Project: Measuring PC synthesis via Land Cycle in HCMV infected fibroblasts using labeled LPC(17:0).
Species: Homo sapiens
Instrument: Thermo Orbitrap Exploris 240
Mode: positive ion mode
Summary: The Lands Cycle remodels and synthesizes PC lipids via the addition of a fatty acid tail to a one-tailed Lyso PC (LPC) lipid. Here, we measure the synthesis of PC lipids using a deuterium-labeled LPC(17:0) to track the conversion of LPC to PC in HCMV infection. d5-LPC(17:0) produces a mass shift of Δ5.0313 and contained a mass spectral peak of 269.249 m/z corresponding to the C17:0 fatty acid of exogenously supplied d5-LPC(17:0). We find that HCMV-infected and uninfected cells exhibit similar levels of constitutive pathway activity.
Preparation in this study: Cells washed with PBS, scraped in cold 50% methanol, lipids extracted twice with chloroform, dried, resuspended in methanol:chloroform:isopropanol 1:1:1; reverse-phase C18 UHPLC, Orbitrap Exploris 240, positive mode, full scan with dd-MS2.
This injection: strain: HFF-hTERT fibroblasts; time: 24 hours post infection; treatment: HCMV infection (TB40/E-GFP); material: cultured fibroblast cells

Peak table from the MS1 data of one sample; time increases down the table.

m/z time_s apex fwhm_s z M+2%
478.3887 440 3.2e5 10 - -
1273.8116 440 3.0e5 4 - -
841.5780 440 7.9e5 11 - -
1128.7377 440 7.5e5 6 1 -
835.5287 440 6.3e5 12 - -
693.5260 440 4.1e5 6 - -
399.1779 440 4.1e5 14 - -
361.2738 441 6.3e5 7 - -
714.5050 441 3.3e5 3 - -
441.2248 441 3.2e5 10 - -
209.1172 441 3.1e5 9 - -
1277.8460 442 5.8e5 5 1 -
585.4833 442 4.2e5 5 - -
779.5417 442 7.7e5 5 - -
541.4459 442 5.8e5 5 - -
824.5403 442 5.4e5 6 - -
254.2842 442 3.9e5 5 - -
1496.0490 443 4.2e5 2 1 -
579.4023 443 3.4e5 4 - -
1505.0761 443 3.0e5 2 - -
782.0617 443 2.8e5 3 - -
679.5980 444 7.4e5 4 - -
1539.0802 444 5.8e5 2 - -
859.6044 444 5.6e5 8 - -
740.5574 444 5.6e5 8 - -
856.5827 444 5.4e5 6 - -
832.2401 444 2.7e5 7 - -
1514.0751 445 8.7e5 4 1 -
780.5891 445 6.1e5 4 - -
413.3778 445 6.0e5 3 - -
807.6372 445 5.6e5 5 - -
837.6092 445 5.4e5 5 - -
741.5606 445 4.7e5 5 - -
657.5808 445 4.6e5 4 - -
665.6358 445 6.6e5 2 - -
828.5756 445 6.3e5 8 - -
731.5804 445 4.3e5 4 - -
824.6122 446 6.3e5 7 - -
1485.9509 447 8.0e5 2 1 -
1298.0970 447 6.6e5 3 - -
